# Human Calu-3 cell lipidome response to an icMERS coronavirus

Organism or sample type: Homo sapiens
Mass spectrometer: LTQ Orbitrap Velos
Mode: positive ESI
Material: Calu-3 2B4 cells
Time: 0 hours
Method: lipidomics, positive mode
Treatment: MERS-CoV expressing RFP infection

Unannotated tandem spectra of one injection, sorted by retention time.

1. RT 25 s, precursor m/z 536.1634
**+++, >30%** 415.0374 299.0616 281.0510 149.0449
**++, 10-30%** 341.0166 326.9679 223.0631 221.0844 147.0654
**+, <10%** 508.3653 422.0367 409.0014 398.4449 382.6867 344.9766 257.2025 192.2132 185.0290

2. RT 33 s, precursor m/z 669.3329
**+++, >30%** 652.1165 651.0489 636.2103 624.9224 584.6299 582.2238 295.2831
**++, 10-30%** 653.0621 595.6716 586.7576 525.6164 523.3309 484.4533 465.1644 367.3621 340.0569 277.3098 156.9981

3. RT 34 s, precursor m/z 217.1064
**+++, >30%** 199.0553 175.9536 173.0587 155.0003
**++, 10-30%** 157.9389 157.0522 110.9544
**+, <10%** 199.9626 174.9888 171.1047 147.0776 142.9457 132.9995 130.1007 129.0146 122.9951 114.0638 89.0487

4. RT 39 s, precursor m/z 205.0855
**+++, >30%** 177.1575 163.8974
**++, 10-30%** 188.0808 187.1482 179.0039 162.9831 159.2074 146.8583 112.8559 109.1046
**+, <10%** 164.8995 161.1682 135.0545 130.9871 120.9354 111.9032 81.0010

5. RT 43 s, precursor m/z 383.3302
**+++, >30%** 365.1268
**++, 10-30%** 366.3373 356.9603 347.1032 341.8916 334.2493 326.9524 323.8479 322.7925 309.2402 301.0700 298.9424 247.3026 240.9546 213.1882 157.0287 149.0974 107.1168

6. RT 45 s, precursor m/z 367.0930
**+++, >30%** 309.0176
**++, 10-30%** 349.3418 348.6949 340.1154 325.1540 322.8069 308.1789
**+, <10%** 339.3179 326.0048 306.9223 302.0210 284.9182 261.1908 247.0990 241.2331 179.1834 153.0549 117.1257

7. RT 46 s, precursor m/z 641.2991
**+++, >30%** 624.1649 623.2234 611.8686 597.9867
**++, 10-30%** 620.3485 619.5050 613.3583 606.0441 599.2996 597.1723 594.9336 558.8744 555.9001 539.8427 509.7525 342.3416 341.3815 125.0304

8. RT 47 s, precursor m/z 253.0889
**+++, >30%** 235.1581
**++, 10-30%** 211.0123 194.9976 177.1217
**+, <10%** 233.9269 211.8139 207.2390 197.2399 196.1028 193.0912 179.1665 155.0774 139.0615 129.0933 111.1347 98.8725 73.0834 59.0632

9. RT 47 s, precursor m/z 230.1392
**+++, >30%** 230.1400
**+, <10%** 224.7919 224.7764 189.1143 173.8672 169.0029

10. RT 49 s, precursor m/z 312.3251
**+++, >30%** 295.1615 294.1821
**++, 10-30%** 284.3288 277.1200 270.9465 258.2039 256.2763 253.0874 242.1659 239.1743 234.1687 226.9054 196.0964 184.9461 165.0562 109.0704
**+, <10%** 193.1833 183.0475

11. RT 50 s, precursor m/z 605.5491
**+++, >30%** 588.0892 587.2383 562.0057 546.0067 545.1105 475.9945 267.2946 265.2330 261.7280
**++, 10-30%** 575.3491 574.4697 569.5148 561.1508 521.0181 508.2373 500.3875 485.2089 479.1734

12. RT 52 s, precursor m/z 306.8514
**+++, >30%** 289.2030 265.0053
**++, 10-30%** 271.2516 263.9621 246.9042 231.0220 195.0113 148.9813 124.9916
**+, <10%** 290.1891 280.1152 266.0237 262.1306 246.0820 164.9339 108.9498 95.0811 81.0268

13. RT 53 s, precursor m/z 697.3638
**+++, >30%** 688.0549 680.2338 679.1447 666.0569 657.6331 611.8959 610.7755 598.9715 429.1271 323.3481
**++, 10-30%** 662.8610 642.1375 637.8030 636.4393 634.6918 613.8915 612.8827 538.8064

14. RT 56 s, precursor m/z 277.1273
**+++, >30%** 260.1666 259.1742 207.1378 203.0526
**++, 10-30%** 242.2256 236.9273 235.9409 233.1168 231.2249 219.2727 217.0278 216.1053 197.1396 185.2134 175.1176 161.1866 149.0724 123.1146

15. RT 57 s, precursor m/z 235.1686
**+++, >30%** 217.2377 192.9965 179.1347
**++, 10-30%** 218.1188 207.1439 176.1761 119.0899 113.0559 109.1134 95.1100
**+, <10%** 212.0097 194.9153 189.1920 175.0881 163.0773 146.9846 128.8549 120.0746

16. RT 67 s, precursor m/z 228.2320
**+++, >30%** 211.1902 209.9828 193.0382 186.1184 99.0522
**++, 10-30%** 192.1117 184.9247 145.0980 130.1237 128.1094 87.9965
**+, <10%** 173.0793 144.1619 127.0316 116.0907 96.0734 86.0622 69.0942

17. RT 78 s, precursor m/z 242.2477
**+++, >30%** 225.2383 224.1296 214.1614 198.1188
**++, 10-30%** 218.7549 213.0545 207.1321 206.1774 200.9112 195.0153 179.1594 139.8662 130.0849 97.0986
**+, <10%** 195.9596 183.0339 123.9653 123.0109

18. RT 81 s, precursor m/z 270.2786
**+++, >30%** 253.2269 252.2280
**++, 10-30%** 242.1895 235.2149 224.2066 207.0788 185.0277 153.0066 150.0886 148.0344
**+, <10%** 234.2446 215.2207 214.2246 200.2466 199.0798 187.9474 121.0993 84.9492

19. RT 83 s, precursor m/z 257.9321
**+++, >30%** 241.2208 240.2008 239.2097 216.8797 184.1261
**++, 10-30%** 223.1715 222.2062 213.8761 213.1255 211.1308 205.0752 197.9859 197.0183 182.0048 155.1724 147.0320 138.8930 123.0493

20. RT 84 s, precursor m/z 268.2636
**+++, >30%** 251.1927 233.2420
**+, <10%** 251.9330 198.2300 170.2221 163.1082 151.1389 149.1497 142.1189 128.0962 123.1441 95.0924

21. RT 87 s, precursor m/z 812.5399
**+++, >30%** 627.6940
**++, 10-30%** 795.2024 725.7333
**+, <10%** 796.3342 794.2917 782.7686 776.3799 770.8382 714.5024 613.8173 605.7034 207.9223

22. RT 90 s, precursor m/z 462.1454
**+++, >30%** 445.1924
**++, 10-30%** 444.0790
**+, <10%** 460.2592 436.9813 435.9275 434.1612 427.3791 404.9457 402.3072 380.9295 378.0431 377.1420 316.3421

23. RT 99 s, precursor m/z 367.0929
**+++, >30%** 349.4267 340.1348 309.0841
**++, 10-30%** 348.8214 337.3530 325.9984 323.2428
**+, <10%** 347.2859 325.0751 311.1252 306.7849 269.1007 245.1570 227.1077 213.2079 181.2008 123.0158 95.1158

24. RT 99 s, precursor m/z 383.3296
**+++, >30%** 365.9485 365.1556 347.1369 340.9929 339.9033 325.0008 322.9853 161.0720
**++, 10-30%** 374.4187 356.9936 355.3567 327.1006 300.9177 299.1270 247.2255 201.1281 157.1475 149.0450

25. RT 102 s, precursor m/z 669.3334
**+++, >30%** 659.9619 652.4852 651.7557 651.0552 642.7877 610.0172 609.0110 585.9515 585.1254 584.0593 575.4642 568.8185 485.0524 340.0112
**++, 10-30%** 627.4180 611.1630 594.6296 474.9901

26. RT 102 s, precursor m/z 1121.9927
**+++, >30%** 1104.9373 1103.4818 1078.3937 1065.0350 1062.0669 1059.6205 1037.4283 488.9924
**++, 10-30%** 916.6763 811.0605 561.4000

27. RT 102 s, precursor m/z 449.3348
**+++, >30%** 432.2331 431.0242
**++, 10-30%** 406.1487 366.9940 365.0142 364.0378 309.2231 291.2008 289.0981
**+, <10%** 414.4355 392.2064 389.1679 378.8770 363.1542 344.3065 317.1689 281.1999 151.0131

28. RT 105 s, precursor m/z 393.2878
**+++, >30%** 376.2076 375.3304 366.9841 334.9199 333.2204 308.9443 281.1570 151.0479
**++, 10-30%** 351.0480 349.9845 307.9277 293.0645 280.1914 276.1747 261.7234 260.8779 154.9198 149.1059

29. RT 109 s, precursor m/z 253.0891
**+++, >30%** 235.1756 217.1771 177.0660
**++, 10-30%** 236.1650 211.0294 207.2010 195.1000 193.1890
**+, <10%** 225.1721 196.1898 189.2348 181.1685 175.0822 171.1893 155.1595 95.1002 83.1019 59.0469

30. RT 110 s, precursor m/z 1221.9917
**+++, >30%** 1168.9883 1148.8662
**++, 10-30%** 1137.7201 937.7114
